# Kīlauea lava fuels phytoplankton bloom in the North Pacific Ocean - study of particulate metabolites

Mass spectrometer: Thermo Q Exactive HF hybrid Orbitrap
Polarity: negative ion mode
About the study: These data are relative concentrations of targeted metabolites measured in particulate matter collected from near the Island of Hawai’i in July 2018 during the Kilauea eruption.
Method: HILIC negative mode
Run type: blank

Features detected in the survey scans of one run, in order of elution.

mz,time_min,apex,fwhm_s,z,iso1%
115.003,0.09,2.9e5,5,-,-
227.824,0.09,2.0e5,17,-,-
101.023,0.09,1.9e5,13,-,-
199.098,0.09,1.5e5,6,-,-
94.994,0.09,1.3e5,6,-,-
94.913,0.09,1.3e5,7,-,-
85.028,0.11,3.1e5,7,-,-
181.052,0.11,2.7e5,3,-,-
227.057,0.11,2.5e5,5,-,-
99.008,0.11,2.4e5,6,-,-
197.083,0.11,2.1e5,3,-,-
159.834,0.11,2.0e5,4,-,-
115.039,0.14,1.8e5,12,-,-
196.885,0.14,1.2e5,9,-,-
340.797,0.16,1.7e5,7,-,-
112.985,0.16,1.5e5,7,-,-
112.998,0.17,2.9e5,24,-,-
338.796,0.17,1.9e5,8,-,-
400.763,0.17,1.5e5,6,-,-
337.797,0.17,1.2e5,8,-,-
339.797,0.17,9.9e4,4,-,-
398.763,0.17,9.8e4,5,-,-
129.091,0.17,9.1e4,19,-,-
138.910,0.17,7.3e4,13,-,-
328.017,0.19,1.8e5,23,-,-
146.024,0.19,7.6e4,9,-,-
60.966,0.21,2.5e5,6,-,-
228.070,0.21,2.2e5,35,-,-
196.903,0.21,1.5e5,20,-,-
334.798,0.21,1.1e5,7,-,-
157.012,0.21,8.0e4,21,-,-
61.003,0.23,1.5e5,6,-,-
273.884,0.23,1.2e5,9,-,-
308.049,0.26,8.5e4,20,-,-
60.947,0.28,2.0e5,26,-,-
151.039,0.28,8.0e4,6,-,-
234.872,0.31,2.4e5,66,-,-
89.023,0.31,1.1e5,13,-,-
311.169,0.33,7.2e4,8,-,-
238.870,0.34,3.0e5,36,-,-
250.145,0.34,1.4e5,33,-,-
84.008,0.34,8.7e4,10,-,-
239.140,0.36,2.8e5,309,-,-
92.049,0.36,2.0e5,12,-,-
192.911,0.36,1.9e5,48,-,-
283.638,0.36,1.7e5,36,-,-
239.871,0.36,1.6e5,47,-,-
148.112,0.36,1.6e5,12,-,-
237.871,0.38,2.5e5,45,-,-
227.818,0.38,1.4e5,12,-,-
337.051,0.38,9.1e4,20,-,-
60.974,0.39,1.2e5,15,-,-
212.872,0.39,1.1e5,33,-,-
206.163,0.39,9.3e4,25,-,-
61.036,0.41,1.8e5,35,-,-
211.282,0.41,1.2e5,36,-,-
242.873,0.42,1.6e5,41,-,-
132.867,0.42,1.1e5,27,-,-
125.899,0.42,8.9e4,26,-,-
236.871,0.44,1.6e5,34,-,-
176.894,0.47,6.0e4,7,-,-
283.629,0.49,1.1e5,126,-,-
226.109,0.51,7.9e4,7,-,-
60.966,0.54,2.1e5,35,-,-
89.023,0.57,9.6e4,72,-,-
151.039,0.57,6.2e4,11,-,-
227.813,0.59,1.3e5,18,-,-
60.974,0.59,9.7e4,9,-,-
238.109,0.59,8.6e4,7,-,-
355.099,0.61,1.1e5,64,-,-
208.934,0.61,8.2e4,9,-,-
60.957,0.62,1.9e5,30,-,-
265.148,0.62,6.0e4,6,-,-
233.155,0.64,9.9e4,64,-,-
227.809,0.65,1.5e5,14,-,-
135.944,0.67,2.6e5,135,-,-
100.039,0.67,7.6e4,6,-,-
61.027,0.69,1.8e5,25,-,-
61.010,0.69,1.1e5,28,-,-
72.992,0.69,9.8e4,43,-,-
107.035,0.70,1.9e5,13,-,-
82.029,0.70,7.1e4,6,-,-
61.027,0.72,1.9e5,47,-,-
159.893,0.72,8.2e4,16,-,-
96.008,0.72,6.1e4,6,-,-
60.974,0.75,1.2e5,25,-,-
156.996,0.75,1.1e5,13,-,-
273.077,0.78,6.1e4,12,-,-
74.992,0.82,8.5e4,5,-,-
311.169,0.85,9.7e4,21,-,-
112.985,0.85,9.2e4,6,-,-
107.049,0.85,6.9e4,12,-,-
232.925,0.86,1.2e5,95,-,-
256.086,0.86,9.2e4,17,-,-
165.019,0.86,6.0e4,15,-,-
60.869,0.88,2.5e5,4,-,-
227.803,0.88,1.3e5,23,-,-
61.004,0.90,1.2e5,33,-,-
61.009,0.90,1.0e5,34,-,-
96.984,0.90,7.8e4,13,-,-
